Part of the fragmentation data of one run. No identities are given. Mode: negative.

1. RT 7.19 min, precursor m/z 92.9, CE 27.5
small peaks (up to 15%)	92.3
big peaks (over 50%)	93.0

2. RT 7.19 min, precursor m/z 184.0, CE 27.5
small peaks (up to 15%)	57.0, 101.0, 109.2, 110.9, 123.3, 155.0, 160.8, 166.0, 183.9
mid-size peaks (15 to 50%)	89.0, 140.1, 141.2
big peaks (over 50%)	139.1, 165.1

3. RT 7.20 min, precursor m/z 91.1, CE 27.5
small peaks (up to 15%)	59.0, 71.0, 89.0
big peaks (over 50%)	91.0

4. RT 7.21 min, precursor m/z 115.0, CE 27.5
small peaks (up to 15%)	71.1, 85.1
big peaks (over 50%)	115.0

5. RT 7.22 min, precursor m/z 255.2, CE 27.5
small peaks (up to 15%)	140.7, 193.2, 210.9, 233.9, 237.4, 238.1, 239.1, 244.9
mid-size peaks (15 to 50%)	246.0, 255.1
big peaks (over 50%)	236.8

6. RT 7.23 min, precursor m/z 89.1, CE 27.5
small peaks (up to 15%)	71.1
big peaks (over 50%)	89.0

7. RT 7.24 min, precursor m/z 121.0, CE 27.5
small peaks (up to 15%)	76.9
big peaks (over 50%)	120.9

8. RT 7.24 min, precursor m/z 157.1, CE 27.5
small peaks (up to 15%)	71.1, 85.0, 101.0, 110.9, 112.1, 113.0, 128.0, 138.1, 139.0, 141.9
big peaks (over 50%)	157.0

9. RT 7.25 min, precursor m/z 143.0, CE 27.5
small peaks (up to 15%)	70.9, 85.0, 97.1, 97.9, 98.9, 100.0, 125.0, 126.1
big peaks (over 50%)	143.0

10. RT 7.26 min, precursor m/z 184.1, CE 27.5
small peaks (up to 15%)	71.1, 83.1, 94.2, 96.0, 96.9, 101.0, 102.0, 146.9, 153.2, 155.8, 166.1, 168.9, 174.5
mid-size peaks (15 to 50%)	68.9, 89.0, 125.1, 140.0, 141.1
big peaks (over 50%)	139.1, 164.9

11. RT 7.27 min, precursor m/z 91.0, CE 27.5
small peaks (up to 15%)	59.0, 71.1, 88.9
big peaks (over 50%)	90.9

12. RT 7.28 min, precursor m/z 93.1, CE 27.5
big peaks (over 50%)	92.9

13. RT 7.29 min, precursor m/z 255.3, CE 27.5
small peaks (up to 15%)	111.0, 191.9, 193.0, 226.2, 228.1, 234.0, 243.0, 246.9
mid-size peaks (15 to 50%)	211.1, 233.0, 237.8, 255.1
big peaks (over 50%)	236.9, 246.0

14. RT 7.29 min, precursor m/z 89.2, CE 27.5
small peaks (up to 15%)	87.9
big peaks (over 50%)	89.0

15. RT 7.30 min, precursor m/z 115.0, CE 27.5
small peaks (up to 15%)	71.0, 97.0
big peaks (over 50%)	114.9

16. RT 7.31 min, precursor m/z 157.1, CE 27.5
small peaks (up to 15%)	84.8, 99.1, 101.1, 111.0, 113.1, 114.0, 128.2, 129.1, 139.0
big peaks (over 50%)	157.0

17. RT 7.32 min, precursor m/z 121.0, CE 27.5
small peaks (up to 15%)	77.0
big peaks (over 50%)	120.9

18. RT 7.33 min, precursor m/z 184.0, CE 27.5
small peaks (up to 15%)	92.0, 93.1, 97.0, 105.1, 107.1, 108.9, 113.0, 120.9, 123.0, 125.0, 133.8, 137.0, 140.3, 153.1, 155.1, 166.0, 184.3
mid-size peaks (15 to 50%)	57.0, 141.0
big peaks (over 50%)	89.0, 139.0, 165.0

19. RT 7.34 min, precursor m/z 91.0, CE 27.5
small peaks (up to 15%)	59.0, 71.0, 88.9
big peaks (over 50%)	90.9

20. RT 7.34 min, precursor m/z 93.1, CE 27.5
big peaks (over 50%)	92.9

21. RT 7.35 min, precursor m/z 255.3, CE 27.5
small peaks (up to 15%)	113.0, 183.0, 192.1, 233.5, 237.8, 247.0
mid-size peaks (15 to 50%)	181.9, 211.2, 235.9, 245.4, 246.1
big peaks (over 50%)	236.9, 255.3

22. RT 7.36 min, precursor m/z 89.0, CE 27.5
small peaks (up to 15%)	88.0
big peaks (over 50%)	88.9

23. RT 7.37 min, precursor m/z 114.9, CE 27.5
small peaks (up to 15%)	71.1, 87.0, 97.0
big peaks (over 50%)	115.0

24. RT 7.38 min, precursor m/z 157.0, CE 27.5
small peaks (up to 15%)	95.0, 97.1, 97.9, 111.0, 111.9, 113.0, 129.0, 138.9, 140.3
big peaks (over 50%)	157.2

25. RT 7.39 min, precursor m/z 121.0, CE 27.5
small peaks (up to 15%)	77.0, 93.0
big peaks (over 50%)	120.9

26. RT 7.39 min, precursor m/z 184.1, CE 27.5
small peaks (up to 15%)	57.0, 68.7, 72.0, 97.9, 101.2, 109.0, 113.1, 123.9, 137.2, 141.0, 163.1
mid-size peaks (15 to 50%)	89.0, 140.1, 155.1
big peaks (over 50%)	139.1, 165.0

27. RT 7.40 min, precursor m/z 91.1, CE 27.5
small peaks (up to 15%)	59.0, 70.9, 88.9
big peaks (over 50%)	91.0

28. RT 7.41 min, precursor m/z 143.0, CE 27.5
small peaks (up to 15%)	98.9, 99.9, 114.1, 115.0, 125.1
big peaks (over 50%)	143.0

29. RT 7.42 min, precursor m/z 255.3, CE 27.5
small peaks (up to 15%)	181.1, 187.8, 195.1, 197.2, 198.9, 210.1, 210.9, 225.2, 232.1, 232.9, 239.1, 241.9
mid-size peaks (15 to 50%)	237.4, 246.1
big peaks (over 50%)	236.7, 255.2

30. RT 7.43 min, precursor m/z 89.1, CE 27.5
small peaks (up to 15%)	71.0
big peaks (over 50%)	89.0

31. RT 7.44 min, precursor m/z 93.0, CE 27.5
big peaks (over 50%)	93.0

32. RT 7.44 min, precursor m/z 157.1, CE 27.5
small peaks (up to 15%)	70.8, 84.0, 99.1, 101.0, 111.0, 112.1, 113.0, 114.1, 127.0, 128.2, 129.1, 139.1
big peaks (over 50%)	157.0

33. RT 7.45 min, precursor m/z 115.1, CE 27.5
small peaks (up to 15%)	58.6, 71.0, 96.9
big peaks (over 50%)	115.0

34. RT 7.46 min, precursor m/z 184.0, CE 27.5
small peaks (up to 15%)	57.2, 69.0, 93.2, 110.9, 125.1, 142.2, 163.3
mid-size peaks (15 to 50%)	100.9, 112.8, 139.9, 153.2, 155.1, 166.0
big peaks (over 50%)	89.0, 139.0, 165.0

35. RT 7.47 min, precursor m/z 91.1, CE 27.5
small peaks (up to 15%)	59.0, 71.0, 89.0
big peaks (over 50%)	90.9

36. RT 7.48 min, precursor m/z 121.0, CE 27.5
small peaks (up to 15%)	76.9
big peaks (over 50%)	120.9

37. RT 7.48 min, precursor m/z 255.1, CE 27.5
small peaks (up to 15%)	183.0, 192.1, 193.0, 195.1, 197.1, 227.1, 227.9, 234.3
mid-size peaks (15 to 50%)	211.0, 232.1, 233.0, 235.9, 238.2, 246.0, 247.0, 255.2
big peaks (over 50%)	236.9

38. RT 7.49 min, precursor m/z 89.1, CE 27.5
small peaks (up to 15%)	71.0
big peaks (over 50%)	88.9

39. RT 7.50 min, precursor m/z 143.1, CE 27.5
small peaks (up to 15%)	59.1, 85.0, 98.9, 114.9, 125.1
big peaks (over 50%)	143.0

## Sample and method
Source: Rattus norvegicus
Acquired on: Thermo Q Exactive Orbitrap
Method: negative mode, reversed phase C18-PFP
Material: brain tissue
Run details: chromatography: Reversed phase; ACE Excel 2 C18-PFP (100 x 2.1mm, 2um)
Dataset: Cocaine administration and withdrawal
